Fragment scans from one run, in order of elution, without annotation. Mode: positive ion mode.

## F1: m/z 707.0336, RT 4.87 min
218.094 9;
229.155 100;
230.159 11;
246.096 13;
247.091 7;
280.164 5;
302.143 9;
303.153 6;
315.114 6;
345.156 13;
374.226 8;
400.211 5;
450.218 6;
504.223 6;
586.659 5;
598.010 5;
637.363 6;
659.329 5

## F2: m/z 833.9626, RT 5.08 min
101.074 15;
129.103 10;
322.144 29;
390.177 23;
450.235 35;
519.213 20;
520.223 9;
563.321 32;
662.385 19;
666.285 15;
746.916 15;
766.099 9;
775.427 10;
775.465 16;
777.416 9;
779.376 12;
780.387 9;
833.961 100

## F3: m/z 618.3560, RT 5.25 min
86.106 48;
118.087 56;
159.108 49;
185.170 100;
231.166 51;
252.124 50;
285.177 50;
292.182 53;
373.214 55;
390.183 62;
423.234 51;
433.004 48;
448.888 51;
502.025 52;
503.275 66;
553.326 94;
566.836 63;
568.315 50

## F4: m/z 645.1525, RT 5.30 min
229.153 11;
387.111 7;
407.118 35;
408.121 8;
411.096 42;
412.103 10;
425.187 6;
429.110 9;
430.108 7;
431.107 19;
432.114 11;
433.102 12;
451.107 24;
469.118 100;
470.117 20;
471.120 10;
569.319 7;
645.146 81

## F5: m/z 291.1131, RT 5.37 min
103.059 6;
131.052 27;
132.053 14;
173.996 6;
181.091 7;
183.094 23;
194.077 5;
197.040 46;
198.048 6;
202.117 6;
209.062 7;
211.085 100;
212.090 14;
218.065 6;
221.068 7;
237.063 6;
245.958 6;
262.072 7

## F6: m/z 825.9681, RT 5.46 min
129.107 22;
175.108 19;
234.126 24;
262.117 30;
306.150 35;
434.241 33;
435.245 31;
519.217 21;
520.238 20;
547.321 100;
548.329 21;
646.394 24;
647.387 26;
666.287 22;
759.470 22;
760.488 20;
779.368 21;
825.962 75

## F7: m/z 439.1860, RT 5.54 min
120.050 6;
170.027 12;
173.018 5;
188.034 69;
189.041 8;
206.044 100;
206.086 6;
207.045 11;
245.034 5;
251.056 5;
258.177 6;
319.100 5;
347.101 11;
365.109 15;
380.066 5;
383.127 6;
384.124 5;
437.216 5

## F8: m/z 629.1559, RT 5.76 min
129.104 5;
185.130 5;
245.153 3;
431.125 6;
435.114 18;
436.111 5;
453.123 100;
454.125 17;
455.131 5;
531.139 7;
611.142 8;
612.148 5;
627.263 8;
629.150 28

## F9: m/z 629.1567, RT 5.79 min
185.134 11;
197.040 7;
211.094 4;
230.078 4;
413.114 4;
432.126 5;
435.112 17;
436.113 4;
453.123 100;
454.127 38;
455.132 7;
495.139 4;
507.212 6;
567.242 6;
611.151 4;
612.149 7;
627.256 20;
629.155 47

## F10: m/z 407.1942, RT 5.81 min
84.081 10;
115.095 10;
118.093 9;
136.930 8;
145.054 7;
172.037 60;
173.041 12;
190.049 100;
191.054 12;
208.062 6;
209.105 11;
216.136 8;
246.156 9;
284.136 11;
296.923 8;
306.938 7;
315.112 9;
333.121 29

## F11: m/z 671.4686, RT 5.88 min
84.082 10;
129.106 52;
151.089 8;
168.116 12;
186.124 100;
197.165 15;
243.145 17;
276.104 7;
299.211 10;
453.340 14;
454.350 18;
529.253 7;
538.443 14;
548.417 14;
566.431 21;
567.426 20;
613.370 8;
671.465 57

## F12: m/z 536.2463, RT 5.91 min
97.116 6;
117.072 14;
131.085 13;
132.095 21;
188.149 7;
199.107 8;
206.926 7;
214.163 21;
215.162 10;
223.060 8;
223.089 7;
236.149 9;
254.156 7;
401.670 6;
416.202 42;
417.210 15;
476.225 70;
536.245 100

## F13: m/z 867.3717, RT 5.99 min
119.089 10;
159.096 6;
183.116 7;
215.142 7;
237.134 6;
243.129 7;
279.192 6;
437.194 20;
453.165 100;
454.165 15;
455.168 13;
578.959 8;
603.534 22;
604.532 9;
605.536 19;
707.272 6;
860.016 6;
865.462 8

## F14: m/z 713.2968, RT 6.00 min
93.075 7;
136.076 15;
156.067 8;
164.924 8;
181.095 8;
197.129 9;
271.171 24;
285.228 7;
291.240 7;
413.190 14;
419.228 8;
437.191 53;
438.195 23;
533.226 8;
556.834 11;
644.343 8;
653.268 18;
713.296 100

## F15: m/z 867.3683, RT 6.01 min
120.083 6;
167.157 6;
207.113 8;
383.247 6;
437.191 15;
453.167 100;
454.168 31;
455.159 13;
456.160 6;
587.650 8;
603.533 20;
604.535 19;
605.546 16;
671.372 6;
695.295 7;
766.533 7;
854.951 7;
864.674 7

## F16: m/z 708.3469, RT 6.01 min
197.161 9;
211.148 30;
235.025 8;
268.226 16;
269.226 8;
271.167 22;
280.046 15;
294.203 10;
332.192 13;
437.192 100;
438.195 12;
466.275 9;
586.919 11;
615.289 9;
637.063 10;
648.405 9;
667.093 9;
692.170 10

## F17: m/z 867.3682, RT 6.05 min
437.191 5;
453.166 100;
454.167 22;
455.169 10

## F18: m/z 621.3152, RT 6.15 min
167.035 18;
189.159 17;
215.139 16;
249.157 29;
252.137 18;
277.152 18;
283.024 35;
323.145 20;
344.175 16;
361.271 100;
362.268 24;
380.126 20;
475.999 17;
507.741 16;
562.251 41;
576.139 18;
615.463 18;
619.289 16

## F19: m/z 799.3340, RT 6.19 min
184.074 24;
297.182 9;
298.183 4;
337.101 6;
357.206 4;
359.209 3;
361.264 4;
437.191 4;
489.176 6;
655.562 4;
679.290 4;
680.293 5;
718.334 4;
739.314 21;
740.324 9;
795.360 3;
796.618 4;
799.334 100

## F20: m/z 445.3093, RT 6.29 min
98.984 6;
104.058 5;
105.039 9;
123.045 5;
125.001 6;
133.103 5;
176.947 4;
178.997 4;
197.013 4;
208.126 6;
215.015 7;
241.967 4;
259.108 6;
337.096 5;
357.215 4;
383.095 4;
397.238 6;
445.310 100

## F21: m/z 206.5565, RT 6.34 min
77.044 8;
105.036 100;
106.037 6;
117.005 5;
119.001 7;
122.101 7;
145.107 11;
148.085 7;
160.990 40;
165.995 10;
179.001 33;
195.011 7;
197.012 60;
199.011 6;
200.054 6;
202.010 7;
205.004 7

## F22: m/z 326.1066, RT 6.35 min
79.057 6;
105.035 62;
127.112 7;
129.103 6;
140.155 8;
149.062 100;
150.065 10;
154.928 6;
163.150 6;
185.086 8;
199.093 9;
201.041 8;
215.021 6;
225.062 14;
226.056 6;
228.976 6;
267.051 11;
290.984 6

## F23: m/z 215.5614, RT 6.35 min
84.965 8;
105.036 48;
123.108 6;
145.057 10;
159.068 6;
160.992 30;
164.982 12;
176.089 9;
179.003 37;
180.011 18;
185.048 8;
187.997 7;
197.011 100;
198.017 16;
200.052 10;
202.019 7

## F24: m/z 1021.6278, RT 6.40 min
129.063 5;
144.082 4;
184.076 49;
337.271 4;
361.272 11;
362.270 6;
429.273 4;
481.227 4;
502.293 5;
520.338 100;
521.348 40;
524.277 71;
525.295 4;
542.305 6;
546.245 5;
566.315 5;
773.457 5;
780.886 8

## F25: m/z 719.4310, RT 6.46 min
101.075 8;
184.074 100;
185.075 8;
200.104 14;
211.198 5;
257.126 7;
268.225 5;
339.262 24;
345.156 5;
347.169 5;
356.286 28;
357.289 8;
358.297 6;
363.170 5;
439.327 7;
467.322 12;
546.259 7;
577.516 18

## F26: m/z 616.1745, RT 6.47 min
121.103 5;
124.045 8;
138.057 21;
204.085 6;
207.114 8;
223.169 7;
233.118 6;
264.268 13;
272.117 7;
339.285 5;
339.339 7;
340.295 6;
399.195 6;
467.245 7;
557.163 20;
557.242 14;
558.160 11;
616.178 100

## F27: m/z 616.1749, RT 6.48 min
137.060 7;
166.083 6;
168.061 6;
193.100 9;
235.148 23;
264.268 11;
282.278 6;
288.872 6;
298.152 6;
313.377 6;
339.293 17;
340.288 8;
526.255 6;
557.161 29;
557.240 9;
558.173 19;
614.228 9;
616.173 100

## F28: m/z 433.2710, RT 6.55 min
98.988 17;
101.061 7;
116.019 9;
116.054 14;
119.088 9;
130.053 9;
144.011 11;
162.022 32;
165.089 8;
221.105 9;
226.252 22;
241.200 18;
267.208 8;
284.241 100;
285.240 7;
312.236 9;
387.261 18;
389.281 8

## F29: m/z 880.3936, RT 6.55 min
91.057 4;
184.072 7;
202.084 5;
216.117 4;
235.150 5;
318.227 4;
323.272 4;
339.290 5;
379.244 6;
423.200 4;
443.239 4;
588.121 4;
601.510 5;
603.529 14;
604.524 10;
606.547 7;
820.363 7;
880.394 100

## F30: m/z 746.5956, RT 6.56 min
125.000 7;
166.097 3;
183.121 10;
184.073 100;
185.078 8;
255.117 5;
482.342 3;
577.513 3;
603.540 5;
604.541 5;
605.545 31;
606.548 11;
625.261 9;
627.241 6;
683.412 3;
687.264 10;
688.261 5;
746.602 10

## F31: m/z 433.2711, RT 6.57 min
87.031 17;
98.987 19;
109.105 17;
115.042 10;
116.019 31;
116.057 19;
133.067 18;
144.013 20;
162.023 27;
226.251 53;
237.035 10;
241.195 15;
267.215 16;
284.244 100;
285.244 24;
286.249 10;
370.237 20;
387.264 21

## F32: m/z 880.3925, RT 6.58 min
184.073 14;
237.171 4;
249.105 4;
291.198 5;
318.221 5;
379.248 4;
388.268 4;
443.238 6;
518.322 8;
519.313 5;
603.540 20;
604.545 12;
605.552 10;
776.244 5;
820.367 17;
836.405 5;
871.916 4;
880.397 100

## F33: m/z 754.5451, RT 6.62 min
86.102 5;
147.115 10;
184.073 10;
260.197 21;
261.197 5;
268.227 17;
361.273 8;
373.278 6;
374.282 5;
382.270 62;
383.273 10;
389.306 10;
467.359 22;
468.365 5;
495.354 26;
496.361 8;
608.429 7;
754.541 100

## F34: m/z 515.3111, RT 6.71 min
104.111 25;
146.983 6;
313.274 9;
459.246 100;
460.249 8;
478.333 9;
485.776 9;
486.270 4;
515.313 13

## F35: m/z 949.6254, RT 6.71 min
143.109 3;
459.236 5;
461.685 3;
496.337 100;
497.340 27;
498.347 8;
517.306 4;
518.233 4;
518.320 26;
519.317 7;
535.306 4;
563.307 4;
641.407 4;
643.541 4;
687.903 5;
761.624 4;
768.915 4;
794.588 3

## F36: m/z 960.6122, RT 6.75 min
184.077 4;
339.288 100;
340.290 10;
404.252 4;
480.305 32;
481.311 10;
544.332 6;
545.330 3

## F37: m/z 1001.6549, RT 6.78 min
149.062 8;
184.070 15;
185.079 15;
237.165 8;
366.143 8;
443.962 8;
447.740 7;
503.241 12;
505.338 8;
519.310 9;
522.351 100;
523.354 17;
524.358 13;
529.303 9;
544.344 8;
807.922 9;
823.414 8;
889.971 8

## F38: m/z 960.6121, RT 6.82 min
339.288 29;
340.293 6;
419.254 3;
462.298 16;
463.305 4;
480.306 100;
481.309 26;
482.307 5;
482.357 27;
483.359 8

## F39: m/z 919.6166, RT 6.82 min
339.286 54;
340.300 11;
397.273 30;
398.275 9;
398.303 8;
422.294 30;
438.297 21;
440.312 100;
441.318 21;
462.302 34;
463.304 9;
480.307 75;
481.306 35;
482.359 27;
483.365 11;
504.351 12;
784.679 8;
834.440 9

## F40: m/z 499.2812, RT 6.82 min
104.110 8;
145.998 4;
184.074 17;
313.272 8;
339.285 15;
340.290 4;
361.272 5;
361.300 3;
419.183 4;
441.235 9;
457.208 6;
459.246 100;
460.247 10;
470.278 4;
475.213 18;
475.484 4;
478.785 5;
482.363 6

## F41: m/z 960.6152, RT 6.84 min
104.110 8;
184.073 5;
339.288 30;
340.292 9;
419.253 4;
438.299 6;
462.297 14;
463.302 5;
480.305 77;
481.311 28;
482.359 77;
483.361 23;
484.362 5;
504.344 5;
522.355 100;
523.359 32;
524.273 5;
524.361 8

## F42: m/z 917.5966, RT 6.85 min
104.111 5;
216.064 6;
308.297 4;
339.286 50;
340.293 11;
419.252 6;
420.288 5;
438.295 57;
439.298 15;
462.295 20;
463.304 5;
480.306 100;
481.312 23;
482.261 4;
482.314 6;
482.357 71;
483.362 12;
484.376 4

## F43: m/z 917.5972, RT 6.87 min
104.109 9;
284.290 6;
339.288 64;
340.291 19;
420.283 7;
438.294 52;
439.300 7;
462.297 13;
480.308 100;
480.340 85;
481.311 29;
481.345 26;
482.303 7;
482.357 89;
483.362 16;
485.254 7;
522.355 12;
544.333 25

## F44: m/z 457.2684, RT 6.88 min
89.065 9;
97.079 6;
116.076 6;
120.966 6;
136.933 8;
144.011 7;
176.994 27;
190.968 7;
195.004 10;
270.930 6;
302.162 6;
313.272 10;
326.959 9;
364.263 7;
399.228 9;
417.234 100;
433.204 8;
451.207 16

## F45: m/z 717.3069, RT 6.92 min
86.099 5;
125.003 4;
163.075 3;
184.075 100;
275.177 6;
276.179 8;
289.148 3;
313.354 4;
335.195 3;
339.288 4;
365.137 12;
491.276 3;
538.258 3;
577.517 10;
578.521 6;
657.282 22;
658.305 5;
717.309 39

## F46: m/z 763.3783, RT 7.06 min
146.983 4;
184.074 39;
185.075 4;
321.145 12;
365.132 12;
366.138 4;
421.231 100;
422.237 9;
423.233 7;
577.513 8

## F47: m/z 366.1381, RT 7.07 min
95.089 25;
105.035 23;
154.974 30;
170.912 21;
184.083 18;
194.105 18;
198.971 29;
234.122 20;
243.097 62;
261.139 26;
283.112 20;
289.191 23;
345.188 22;
366.138 100

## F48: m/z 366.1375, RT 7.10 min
105.035 100;
130.084 46;
149.132 34;
171.031 46;
174.946 48;
183.053 36;
190.960 56;
213.163 37;
219.176 42;
243.093 75;
291.197 32;
294.034 38;
366.133 79

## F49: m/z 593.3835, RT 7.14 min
147.111 8;
172.072 9;
200.137 22;
211.203 13;
260.190 8;
268.223 17;
353.306 11;
365.135 100;
366.136 22;
382.266 35;
383.272 11;
450.330 18;
461.301 10;
467.353 8;
495.346 14;
544.344 32;
545.342 12;
590.347 8

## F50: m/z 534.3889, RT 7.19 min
104.109 88;
105.115 4;
124.998 15;
166.065 5;
167.976 4;
184.074 100;
185.079 10;
189.159 3;
474.298 4;
534.387 55

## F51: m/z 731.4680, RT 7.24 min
86.100 8;
184.074 100;
200.141 9;
233.162 5;
268.225 42;
269.243 5;
337.271 31;
338.274 13;
339.288 9;
340.292 10;
382.268 67;
383.264 9;
450.330 8;
467.349 23;
468.357 7;
495.348 18;
496.351 5;
588.542 5

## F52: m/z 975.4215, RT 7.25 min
159.090 6;
264.266 9;
313.355 27;
314.364 8;
315.366 9;
316.322 11;
396.253 7;
405.269 6;
473.262 9;
481.231 6;
524.376 11;
630.606 25;
631.614 12;
691.572 6;
777.567 6;
816.828 8;
955.725 7;
975.417 100

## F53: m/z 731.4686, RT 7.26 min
120.082 7;
184.073 100;
200.136 5;
268.227 25;
269.234 8;
337.273 25;
338.272 9;
339.286 18;
340.287 9;
382.269 43;
383.270 9;
390.287 7;
450.324 8;
467.353 9;
495.349 8;
496.355 5;
587.536 6;
589.538 7

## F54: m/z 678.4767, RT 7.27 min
89.065 6;
133.088 11;
133.108 7;
165.100 6;
177.110 6;
184.073 100;
185.077 10;
247.203 7;
248.208 8;
250.144 6;
264.272 7;
266.281 6;
291.229 17;
305.176 6;
313.265 6;
337.099 6;
495.270 6;
551.330 11

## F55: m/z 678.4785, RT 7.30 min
105.072 6;
129.109 5;
138.057 10;
151.074 6;
184.073 100;
185.075 27;
193.121 5;
247.208 6;
291.227 6;
317.242 5;
319.222 14;
321.137 6;
380.243 27;
381.250 12;
506.385 5;
537.320 5;
551.326 6;
664.450 7

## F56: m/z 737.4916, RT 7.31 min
184.074 94;
185.078 9;
379.153 5;
380.238 100;
381.244 17;
395.277 4;
734.568 7

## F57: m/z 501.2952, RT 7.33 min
341.301 17;
342.307 5;
443.250 10;
461.261 100;
462.267 6;
477.220 3;
495.235 5

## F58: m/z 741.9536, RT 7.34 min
184.074 91;
204.089 9;
303.146 11;
330.283 10;
341.304 71;
342.302 11;
421.261 18;
464.307 30;
465.315 13;
469.219 10;
482.323 100;
483.321 17;
526.286 12;
561.528 12;
601.501 12;
603.525 66;
604.537 22;
605.554 42

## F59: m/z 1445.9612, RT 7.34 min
341.300 3;
464.315 6;
482.322 100;
483.327 27;
484.332 4;
524.362 4;
963.641 34;
964.650 17

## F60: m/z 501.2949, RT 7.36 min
95.090 4;
120.967 7;
133.088 8;
161.130 4;
164.010 8;
173.031 4;
186.133 5;
195.109 5;
341.302 27;
341.339 4;
359.205 7;
361.269 17;
363.287 8;
443.250 17;
461.260 100;
462.266 10;
477.221 5;
485.342 6

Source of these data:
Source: Homo sapiens
Mass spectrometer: maXis
This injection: clinical group: cystic fibrosis; extract: ethyl acetate and methanol; material: sputum; method: Bruker maXis Impact II, C18 reversed-phase LC-MS/MS
Study: Longitudinal CF Sputum Samples
Tags: Cystic Fibrosis
